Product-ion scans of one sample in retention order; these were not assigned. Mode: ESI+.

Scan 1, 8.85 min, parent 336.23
(156.14,374);
(175.58,504);
(177.18,426);
(206.63,383);
(239.24,487);
(257.25,348);
(272.57,365);
(272.88,600);
(272.92,409);
(273.88,356);
(274.89,452);
(285.37,339);
(286.89,504);
(290.91,400);
(294.23,391);
(294.33,417);
(294.74,409);
(295.19,626);
(296.24,426);
(302.58,365);
(303.23,417);
(303.66,617);
(309.59,365);
(312.08,348);
(313.21,591);
(331.21,1000);
(332.22,374);
(336.16,356)

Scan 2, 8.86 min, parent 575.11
(278.86,201);
(294.90,361);
(300.88,257);
(342.88,340);
(371.85,424);
(372.87,292);
(373.55,188);
(405.85,257);
(428.82,194);
(456.80,264);
(468.78,271);
(481.15,340);
(489.13,257);
(510.79,312);
(511.11,181);
(512.78,444);
(529.13,271);
(531.09,312);
(531.14,361);
(534.81,299);
(545.03,299);
(545.82,174);
(573.41,1000);
(573.56,215);
(575.10,194);
(575.28,257);
(575.36,250);
(575.40,306)

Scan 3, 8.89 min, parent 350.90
(147.18,529);
(218.38,289);
(225.21,394);
(246.88,404);
(250.94,385);
(284.09,510);
(285.42,442);
(286.35,452);
(291.97,356);
(295.19,414);
(302.86,510);
(302.90,336);
(303.87,298);
(304.23,461);
(306.87,365);
(312.89,269);
(320.90,317);
(329.88,1000);
(330.09,317);
(331.26,308);
(331.30,289);
(333.92,327);
(337.88,452);
(349.13,375);
(349.18,558);
(350.90,346);
(351.19,317);
(351.22,279)

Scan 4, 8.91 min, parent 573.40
(177.12,295);
(290.92,302);
(300.87,269);
(322.88,295);
(327.22,248);
(344.89,255);
(361.23,242);
(377.81,228);
(381.82,342);
(399.87,289);
(406.37,228);
(410.88,315);
(418.34,362);
(429.84,235);
(444.82,335);
(449.82,429);
(466.19,295);
(472.76,302);
(484.79,416);
(513.80,423);
(526.77,322);
(528.11,342);
(528.77,255);
(534.83,242);
(537.83,235);
(552.75,295);
(556.72,376);
(573.40,1000)

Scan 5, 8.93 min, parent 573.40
(282.90,214);
(300.88,199);
(316.21,158);
(335.15,204);
(376.01,224);
(403.81,194);
(403.84,168);
(412.94,255);
(449.82,291);
(460.81,240);
(477.41,184);
(512.79,199);
(514.78,199);
(520.76,275);
(527.78,143);
(528.79,153);
(528.85,168);
(529.80,153);
(531.13,265);
(540.34,265);
(548.34,189);
(553.14,209);
(566.15,173);
(570.12,173);
(570.17,230);
(570.35,240);
(571.40,209);
(573.39,1000)

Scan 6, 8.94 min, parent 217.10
(138.90,349);
(160.90,404);
(163.96,468);
(168.92,220);
(173.08,605);
(174.98,385);
(175.61,284);
(175.90,330);
(181.52,413);
(191.95,275);
(192.91,239);
(199.94,284);
(200.92,248);
(200.95,440);
(202.44,514);
(212.15,504);
(217.11,1000);
(217.20,101)

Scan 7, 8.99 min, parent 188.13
(103.46,518);
(110.91,553);
(116.95,447);
(117.98,424);
(118.96,847);
(135.13,565);
(137.09,659);
(144.98,529);
(145.96,588);
(146.96,388);
(148.94,694);
(155.46,588);
(158.49,506);
(159.08,471);
(160.11,647);
(170.11,471);
(175.12,647);
(175.96,529);
(179.12,412);
(180.97,788);
(184.48,624);
(184.54,553);
(185.46,635);
(186.11,553);
(186.12,447);
(186.13,529);
(188.11,518);
(188.14,1000)

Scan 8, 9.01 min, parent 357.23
(111.55,304);
(147.08,294);
(220.94,593);
(247.24,340);
(261.14,304);
(276.41,299);
(288.92,1000);
(290.89,299);
(291.14,330);
(295.20,351);
(309.91,289);
(312.88,417);
(313.88,376);
(320.06,294);
(320.86,433);
(327.05,314);
(327.88,381);
(331.29,397);
(332.31,567);
(334.49,340);
(336.04,320);
(338.87,516);
(339.22,330);
(339.87,340);
(341.31,320);
(355.28,954);
(355.71,335);
(357.15,639)

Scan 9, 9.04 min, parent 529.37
(200.97,199);
(210.97,160);
(281.07,175);
(284.10,117);
(296.88,146);
(297.20,126);
(360.85,146);
(374.80,175);
(388.82,219);
(399.87,126);
(409.85,146);
(411.19,141);
(443.14,170);
(453.78,184);
(462.83,165);
(465.25,117);
(466.85,233);
(467.86,146);
(482.29,296);
(488.80,170);
(497.15,189);
(502.82,151);
(506.28,117);
(506.82,184);
(508.80,146);
(526.35,155);
(529.30,151);
(529.37,1000)

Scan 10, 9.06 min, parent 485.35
(273.34,239);
(310.91,292);
(327.10,261);
(331.21,202);
(341.24,324);
(354.83,271);
(357.86,282);
(371.87,319);
(375.19,239);
(378.86,192);
(383.35,266);
(390.89,223);
(393.82,192);
(394.83,192);
(397.29,218);
(416.90,218);
(417.82,266);
(418.87,229);
(420.81,213);
(420.84,292);
(421.81,202);
(424.82,218);
(425.85,229);
(426.84,266);
(437.18,250);
(464.87,298);
(483.32,218);
(485.34,1000)

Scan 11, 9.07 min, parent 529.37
(158.96,336);
(169.24,45);
(230.94,291);
(364.78,109);
(373.23,273);
(375.85,464);
(381.34,336);
(382.84,446);
(384.21,100);
(402.84,309);
(405.15,382);
(438.18,155);
(445.97,227);
(447.35,245);
(450.13,309);
(461.83,318);
(462.84,300);
(484.82,209);
(486.14,282);
(490.78,100);
(526.31,273);
(529.38,1000);
(529.44,427)

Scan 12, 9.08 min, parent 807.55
(115.08,328);
(229.01,379);
(345.20,310);
(353.28,440);
(376.45,302);
(421.89,181);
(445.19,319);
(540.78,259);
(557.80,396);
(563.36,198);
(582.77,164);
(588.56,388);
(671.89,328);
(705.69,276);
(716.73,190);
(719.21,483);
(726.71,328);
(732.05,190);
(732.14,259);
(738.18,267);
(744.06,181);
(761.72,250);
(765.20,293);
(765.65,172);
(767.50,216);
(773.67,302);
(807.54,1000);
(807.61,198)

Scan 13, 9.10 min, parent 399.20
(165.52,243);
(209.66,368);
(218.89,316);
(230.10,250);
(241.07,448);
(273.14,294);
(284.00,235);
(288.92,228);
(292.85,397);
(301.13,250);
(303.84,478);
(329.24,235);
(337.86,397);
(339.21,302);
(347.89,331);
(351.04,338);
(356.68,302);
(357.15,1000);
(359.31,309);
(359.87,265);
(368.89,323);
(377.89,279);
(378.28,346);
(384.85,331);
(391.27,390);
(397.03,198);
(399.20,515);
(399.29,177)

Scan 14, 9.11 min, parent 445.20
(144.96,162);
(146.96,174);
(148.99,201);
(158.98,193);
(195.01,143);
(203.09,154);
(214.92,166);
(231.00,135);
(232.54,151);
(232.99,154);
(247.62,178);
(249.01,170);
(323.22,135);
(324.23,139);
(334.24,170);
(341.23,305);
(360.24,293);
(374.07,174);
(378.30,135);
(397.26,158);
(399.27,139);
(415.28,247);
(442.32,143);
(443.22,151);
(443.27,158);
(443.36,185);
(445.19,1000);
(445.23,224)

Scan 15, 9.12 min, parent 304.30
(119.34,339);
(155.26,257);
(192.00,229);
(212.24,449);
(219.66,385);
(224.86,339);
(227.89,349);
(237.87,404);
(239.16,303);
(246.92,339);
(259.12,872);
(271.95,248);
(283.17,312);
(284.02,422);
(292.93,220);
(304.30,1000)

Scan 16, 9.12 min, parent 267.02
(131.00,500);
(131.18,372);
(140.97,415);
(176.90,468);
(184.89,447);
(187.05,521);
(194.14,649);
(196.43,542);
(197.11,458);
(198.57,404);
(208.15,468);
(210.11,436);
(212.14,521);
(213.00,436);
(214.75,564);
(222.43,606);
(223.65,904);
(225.12,564);
(231.01,627);
(239.92,394);
(247.12,575);
(249.92,532);
(250.95,1000);
(252.88,447);
(254.43,479);
(255.11,479);
(267.02,404);
(267.19,404)

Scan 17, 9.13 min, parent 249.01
(152.98,558);
(164.93,495);
(173.93,642);
(183.37,610);
(184.94,526);
(194.45,579);
(194.63,748);
(194.91,516);
(196.97,505);
(203.14,1000);
(205.14,790);
(205.53,526);
(210.93,579);
(212.14,726);
(221.15,968);
(221.60,653);
(221.65,642);
(222.43,558);
(223.16,621);
(224.11,558);
(224.16,495);
(226.00,495);
(231.00,537);
(231.44,674);
(236.97,537);
(245.20,495);
(249.02,779);
(249.11,558)

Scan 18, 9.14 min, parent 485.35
(189.89,404);
(267.05,346);
(315.86,461);
(324.22,423);
(341.24,471);
(341.31,490);
(344.29,404);
(350.90,548);
(359.25,394);
(374.81,404);
(383.16,471);
(383.22,1000);
(383.31,375);
(384.23,577);
(390.85,385);
(414.83,375);
(415.27,442);
(416.90,404);
(430.85,375);
(438.18,385);
(443.27,769);
(443.77,461);
(445.19,558);
(446.28,500);
(447.87,375);
(460.36,481);
(482.25,375);
(485.34,836)

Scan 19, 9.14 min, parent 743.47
(311.25,125);
(325.16,153);
(381.29,116);
(383.11,128);
(383.22,1000);
(384.22,76);
(385.24,135);
(386.27,104);
(423.85,135);
(526.73,141);
(527.30,110);
(531.31,107);
(554.77,86);
(607.73,113);
(613.45,80);
(615.79,131);
(617.18,113);
(626.73,125);
(643.52,116);
(644.72,89);
(655.04,76);
(664.75,150);
(678.78,107);
(681.42,110);
(681.72,95);
(689.66,128);
(698.75,92);
(739.36,144)

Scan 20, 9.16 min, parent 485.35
(221.12,410);
(232.97,360);
(267.02,460);
(280.46,530);
(285.10,500);
(306.90,440);
(325.23,410);
(347.26,330);
(359.25,420);
(370.87,730);
(378.78,440);
(383.15,440);
(384.22,370);
(389.22,340);
(410.30,380);
(419.18,650);
(423.13,450);
(424.20,470);
(426.79,440);
(430.98,560);
(442.20,1000);
(443.27,540);
(444.28,450);
(466.79,390);
(468.17,360);
(482.28,580);
(485.12,560);
(485.35,650)

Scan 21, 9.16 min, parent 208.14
(135.45,617);
(154.96,532);
(156.97,394);
(166.96,1000);
(167.02,149);
(167.47,542);
(168.42,160);
(168.62,277);
(170.67,192);
(179.97,585);
(181.95,277);
(187.47,404);
(187.57,458);
(187.62,489);
(189.81,234);
(193.15,149);
(193.92,53);
(193.96,96);
(194.91,638);
(196.47,606)

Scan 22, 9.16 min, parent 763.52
(310.91,182);
(360.33,169);
(381.29,223);
(428.97,338);
(467.46,128);
(468.85,176);
(551.17,182);
(564.24,318);
(579.77,169);
(580.96,230);
(583.65,155);
(616.22,263);
(633.70,230);
(637.38,196);
(648.75,250);
(655.21,209);
(660.71,155);
(687.66,115);
(696.84,162);
(714.75,135);
(720.78,270);
(724.57,203);
(731.98,135);
(743.17,176);
(758.67,331);
(760.62,263);
(763.43,162);
(763.52,1000)

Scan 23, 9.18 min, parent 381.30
(100.08,134);
(236.90,161);
(247.62,198);
(247.99,20);
(249.14,81);
(260.85,134);
(274.94,151);
(278.91,138);
(304.35,151);
(305.85,111);
(316.85,50);
(323.06,174);
(329.41,134);
(329.89,205);
(331.23,121);
(332.88,198);
(338.34,47);
(349.23,44);
(349.87,164);
(354.88,107);
(357.27,121);
(362.90,54);
(369.28,64);
(378.71,138);
(381.20,50);
(381.30,1000)

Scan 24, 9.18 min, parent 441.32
(163.02,252);
(215.89,292);
(232.94,223);
(254.69,257);
(282.16,173);
(305.40,238);
(307.21,134);
(320.89,208);
(335.00,223);
(337.46,149);
(341.23,262);
(342.23,158);
(342.88,158);
(359.26,218);
(360.26,163);
(368.27,129);
(381.29,144);
(384.15,178);
(397.28,173);
(399.21,168);
(400.20,233);
(412.52,228);
(413.35,218);
(413.85,109);
(423.25,168);
(438.26,208);
(441.32,1000);
(441.40,153)

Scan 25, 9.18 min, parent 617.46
(267.96,248);
(315.84,203);
(323.22,263);
(330.94,211);
(418.88,293);
(444.23,286);
(468.79,353);
(473.57,256);
(501.16,316);
(510.84,218);
(514.23,188);
(521.59,158);
(526.81,241);
(527.22,165);
(532.74,188);
(537.26,271);
(560.75,120);
(570.09,301);
(572.66,233);
(572.75,203);
(575.41,256);
(579.76,150);
(591.94,263);
(601.74,180);
(614.38,278);
(617.45,1000);
(617.55,316)

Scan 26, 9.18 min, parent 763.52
(173.01,828);
(195.11,500);
(288.92,483);
(334.17,552);
(381.30,569);
(494.80,689);
(498.79,638);
(556.71,707);
(575.07,896);
(603.75,517);
(613.72,500);
(617.72,604);
(651.74,569);
(664.66,483);
(672.28,466);
(682.64,466);
(684.70,638);
(685.67,586);
(688.75,604);
(689.90,689);
(693.98,431);
(702.76,500);
(706.78,500);
(709.68,862);
(714.32,621);
(714.78,517);
(761.47,655);
(763.52,1000)

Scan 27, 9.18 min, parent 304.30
(106.95,119);
(154.97,194);
(164.41,194);
(204.10,162);
(205.19,94);
(212.14,306);
(212.39,75);
(213.78,112);
(233.28,94);
(234.93,188);
(240.24,206);
(251.91,244);
(261.03,300);
(262.61,244);
(263.10,262);
(267.19,319);
(267.65,219);
(268.13,288);
(272.09,262);
(275.09,188);
(275.92,256);
(277.20,331);
(286.81,262);
(288.04,312);
(290.90,244);
(304.21,188);
(304.30,1000)

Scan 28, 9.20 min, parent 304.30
(128.61,286);
(143.97,114);
(171.01,409);
(174.88,486);
(193.60,133);
(204.88,428);
(212.24,495);
(218.92,419);
(246.88,286);
(251.63,352);
(263.91,409);
(275.04,390);
(276.90,467);
(278.92,362);
(288.08,438);
(292.90,381);
(302.06,343);
(302.21,371);
(304.30,1000)

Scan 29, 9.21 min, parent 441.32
(216.94,357);
(220.95,310);
(221.93,278);
(224.92,294);
(247.11,278);
(290.22,270);
(298.48,619);
(313.24,500);
(324.33,246);
(341.27,294);
(345.34,349);
(346.23,230);
(354.87,246);
(359.25,389);
(371.15,254);
(372.90,206);
(376.20,230);
(383.84,460);
(392.87,254);
(397.27,222);
(397.88,278);
(399.23,230);
(399.26,214);
(420.88,317);
(438.78,325);
(438.87,230);
(441.22,405);
(441.32,1000)

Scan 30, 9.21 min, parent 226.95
(100.97,373);
(101.95,261);
(102.82,291);
(134.98,261);
(139.72,351);
(156.97,284);
(158.96,485);
(170.09,306);
(172.10,224);
(173.93,403);
(177.45,313);
(184.04,284);
(201.95,403);
(203.05,239);
(203.14,1000);
(203.63,440);
(203.71,463);
(204.64,381);
(210.11,254);
(212.15,813);
(212.45,403);
(212.64,455);
(213.15,313);
(213.67,351);
(214.95,396);
(221.65,351);
(225.13,246);
(227.16,388)

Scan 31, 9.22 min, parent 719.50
(203.20,280);
(352.87,242);
(391.87,230);
(403.27,199);
(472.80,211);
(525.31,329);
(536.31,199);
(542.81,230);
(546.20,193);
(571.01,193);
(590.10,211);
(593.71,186);
(594.75,273);
(608.77,230);
(609.07,199);
(610.76,180);
(618.73,199);
(621.80,199);
(625.77,236);
(634.72,199);
(653.40,186);
(655.76,186);
(658.73,335);
(686.72,205);
(687.73,193);
(704.62,248);
(717.27,217);
(719.50,1000)

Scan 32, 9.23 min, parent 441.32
(122.28,356);
(148.98,305);
(161.03,322);
(230.04,246);
(240.92,339);
(278.91,407);
(304.90,246);
(309.21,263);
(323.24,695);
(347.99,339);
(353.99,365);
(356.87,500);
(358.52,339);
(358.85,415);
(359.25,331);
(363.18,178);
(376.82,331);
(398.22,331);
(398.83,237);
(415.27,339);
(420.18,246);
(424.82,347);
(430.92,305);
(438.50,322);
(439.23,356);
(441.24,254);
(441.32,1000);
(441.38,178)

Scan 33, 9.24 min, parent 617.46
(134.09,248);
(172.14,248);
(174.39,31);
(258.12,50);
(339.89,50);
(409.83,174);
(428.80,230);
(443.17,168);
(482.85,81);
(502.81,155);
(519.81,230);
(520.27,273);
(522.79,236);
(533.13,106);
(540.80,242);
(543.18,217);
(552.75,93);
(553.83,211);
(571.38,137);
(584.38,224);
(592.24,124);
(600.78,236);
(604.49,174);
(611.38,236);
(615.56,267);
(617.47,1000)

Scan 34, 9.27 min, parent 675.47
(391.22,148);
(430.92,240);
(455.28,179);
(469.92,201);
(485.27,280);
(496.87,144);
(522.76,135);
(539.82,144);
(575.38,201);
(579.32,192);
(579.78,183);
(582.84,183);
(598.82,162);
(611.70,135);
(612.76,140);
(615.21,188);
(619.72,179);
(621.28,197);
(626.77,140);
(627.78,175);
(630.31,214);
(632.18,175);
(642.39,249);
(643.67,188);
(658.76,148);
(673.71,183);
(675.39,166);
(675.47,1000)

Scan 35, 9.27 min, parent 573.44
(172.87,173);
(306.85,235);
(323.86,240);
(324.88,168);
(325.87,257);
(328.85,262);
(366.88,212);
(371.16,190);
(439.15,196);
(455.83,67);
(471.18,117);
(478.14,201);
(489.39,151);
(498.82,207);
(507.79,162);
(510.84,179);
(524.81,95);
(526.83,95);
(536.80,156);
(550.09,145);
(556.81,145);
(571.34,196);
(571.43,173);
(573.04,224);
(573.18,218);
(573.40,570);
(573.44,1000);
(573.60,73)

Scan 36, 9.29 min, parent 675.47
(297.16,228);
(366.93,122);
(428.82,95);
(444.85,106);
(454.51,110);
(463.74,141);
(504.81,99);
(522.84,103);
(573.13,145);
(576.74,160);
(580.74,167);
(580.79,118);
(587.74,152);
(589.75,114);
(595.41,145);
(608.37,118);
(620.27,129);
(622.73,137);
(630.44,148);
(633.75,118);
(637.40,141);
(638.74,152);
(654.69,133);
(660.73,110);
(672.34,122);
(673.39,152);
(675.35,125);
(675.47,1000)

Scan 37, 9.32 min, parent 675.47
(291.19,1000);
(314.88,755);
(386.24,962);
(397.03,547);
(499.31,453);
(511.44,358);
(517.76,585);
(576.38,604);
(580.03,849);
(584.76,679);
(585.49,528);
(594.71,509);
(596.58,906);
(603.38,1000);
(609.72,434);
(610.74,773);
(612.08,623);
(612.73,472);
(614.74,585);
(614.82,1000);
(618.75,736);
(625.72,887);
(638.71,773);
(652.50,773);
(657.50,490);
(668.02,358);
(672.43,698);
(675.47,830)

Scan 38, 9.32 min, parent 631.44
(270.92,458);
(288.92,344);
(297.24,510);
(319.81,229);
(380.88,708);
(442.20,208);
(467.34,333);
(478.88,500);
(495.83,323);
(498.78,302);
(520.78,302);
(526.76,417);
(528.81,417);
(532.77,354);
(538.76,354);
(541.85,406);
(548.80,219);
(563.05,312);
(565.77,427);
(567.76,438);
(585.43,406);
(589.79,312);
(605.05,521);
(612.70,344);
(628.49,333);
(629.46,438);
(631.10,312);
(631.44,1000)

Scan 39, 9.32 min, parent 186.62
(105.94,389);
(113.63,433);
(114.96,1000);
(116.98,600);
(118.97,556);
(125.98,755);
(126.97,500);
(128.98,567);
(132.97,444);
(143.96,533);
(145.93,533);
(145.96,567);
(158.10,411);
(161.97,478);
(162.14,111);
(163.97,355);
(166.96,456);
(169.08,533);
(169.32,189);
(170.97,689);
(171.10,478);
(172.10,300);
(173.02,189);
(174.13,544);
(176.96,344);
(184.11,467)

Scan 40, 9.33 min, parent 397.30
(142.98,441);
(261.57,581);
(288.92,387);
(290.90,699);
(309.21,1000);
(310.21,462);
(310.30,462);
(311.22,430);
(312.88,559);
(312.91,398);
(315.50,387);
(327.22,376);
(331.91,720);
(340.88,430);
(345.24,731);
(347.27,452);
(350.03,452);
(350.88,559);
(354.04,387);
(354.86,365);
(360.85,323);
(367.22,484);
(367.96,409);
(369.88,376);
(372.22,516);
(377.27,581);
(397.30,323);
(397.37,419)

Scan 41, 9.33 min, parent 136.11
(106.52,275);
(107.07,298);
(126.95,123);
(134.07,310);
(134.10,193);
(136.11,1000)

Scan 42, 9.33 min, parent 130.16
(96.52,547);
(130.16,1000)

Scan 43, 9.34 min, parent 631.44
(145.76,215);
(157.08,301);
(163.82,280);
(226.95,188);
(284.26,237);
(290.21,113);
(360.77,194);
(362.82,199);
(373.17,188);
(424.89,349);
(450.84,204);
(458.12,188);
(458.31,156);
(472.80,226);
(499.82,134);
(520.83,172);
(521.77,215);
(542.81,210);
(561.40,177);
(564.78,134);
(565.11,161);
(568.77,156);
(574.80,237);
(582.72,172);
(592.47,134);
(602.79,156);
(631.44,1000);
(631.51,263)

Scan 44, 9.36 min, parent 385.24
(242.92,322);
(260.85,304);
(269.25,330);
(296.88,356);
(298.92,313);
(299.91,365);
(300.01,270);
(300.92,356);
(301.93,469);
(314.88,409);
(325.22,530);
(328.23,365);
(336.84,287);
(336.91,322);
(354.88,304);
(355.87,339);
(360.87,374);
(366.67,443);
(373.33,426);
(377.25,322);
(382.30,426);
(383.25,322);
(383.30,522);
(383.73,356);
(385.13,278);
(385.17,296);
(385.24,1000);
(385.28,443)

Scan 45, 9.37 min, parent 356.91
(101.17,505);
(167.01,483);
(199.91,417);
(201.17,406);
(222.91,561);
(241.92,472);
(280.90,417);
(280.93,472);
(288.92,593);
(290.89,461);
(296.29,461);
(299.11,758);
(300.41,593);
(305.04,439);
(308.90,450);
(310.91,450);
(312.10,571);
(315.18,539);
(317.88,791);
(319.11,549);
(327.55,725);
(336.89,450);
(338.86,461);
(340.88,406);
(341.31,604);
(341.40,571);
(354.31,428);
(355.28,1000)

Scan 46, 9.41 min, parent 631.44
(162.45,259);
(318.20,144);
(346.19,230);
(348.30,187);
(392.86,245);
(395.87,309);
(424.05,137);
(456.13,201);
(458.98,338);
(482.78,101);
(485.78,230);
(488.28,396);
(495.31,345);
(510.13,252);
(514.77,309);
(524.26,94);
(538.76,396);
(558.82,230);
(571.75,281);
(574.12,79);
(584.81,166);
(598.89,367);
(600.75,237);
(628.39,137);
(629.35,223);
(629.89,259);
(631.34,216);
(631.44,1000)

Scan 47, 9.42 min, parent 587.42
(99.53,97);
(271.17,208);
(299.25,164);
(322.85,159);
(338.83,121);
(340.90,135);
(343.85,184);
(386.86,179);
(401.25,242);
(430.88,184);
(444.80,140);
(447.52,208);
(461.85,198);
(474.81,135);
(494.76,106);
(502.77,130);
(506.82,193);
(509.24,222);
(517.20,130);
(522.78,217);
(524.76,121);
(539.82,97);
(549.77,135);
(584.38,251);
(584.89,188);
(587.35,246);
(587.41,1000);
(587.66,145)

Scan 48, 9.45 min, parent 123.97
(105.96,267);
(106.06,308);
(107.07,706);
(108.00,144);
(121.97,294);
(122.10,1000)

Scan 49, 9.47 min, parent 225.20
(101.95,526);
(124.42,358);
(137.97,326);
(145.96,516);
(174.97,589);
(177.12,442);
(183.97,347);
(184.03,347);
(184.06,579);
(184.10,358);
(184.97,400);
(185.11,316);
(185.13,516);
(186.97,358);
(194.13,537);
(194.16,463);
(203.14,368);
(207.06,379);
(211.81,221);
(212.15,558);
(221.15,1000);
(221.65,579);
(225.19,432)

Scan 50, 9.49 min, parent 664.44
(308.90,432);
(336.26,270);
(370.86,252);
(374.86,288);
(379.27,369);
(393.59,306);
(400.86,324);
(407.24,261);
(421.83,541);
(536.77,252);
(569.78,252);
(575.14,279);
(579.72,288);
(585.74,207);
(602.76,351);
(613.70,225);
(615.11,207);
(620.77,270);
(621.05,225);
(648.74,189);
(661.34,450);
(661.46,757);
(662.31,324);
(662.35,406);
(662.45,306);
(662.50,198);
(664.44,1000);
(664.54,423)

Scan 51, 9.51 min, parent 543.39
(120.01,500);
(281.22,330);
(341.23,277);
(352.62,250);
(408.84,223);
(434.83,428);
(439.84,295);
(472.85,428);
(473.18,303);
(474.33,250);
(475.88,366);
(480.79,268);
(495.67,366);
(497.37,277);
(498.21,303);
(498.50,322);
(500.01,375);
(500.78,295);
(508.75,366);
(522.85,232);
(526.81,330);
(528.95,223);
(536.43,303);
(537.71,286);
(540.34,339);
(540.55,330);
(543.31,375);
(543.39,1000)

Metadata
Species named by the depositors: Montastraea annularis
Mass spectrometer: maXis
Study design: Microbial isolates associated with the coral Montastraea annularis were profiled by mass spectrometry for molecular networking. The runs include isolate extracts, a media blank and a solvent blank.
Method: maXis
Dataset: M annularis microbial community isolates
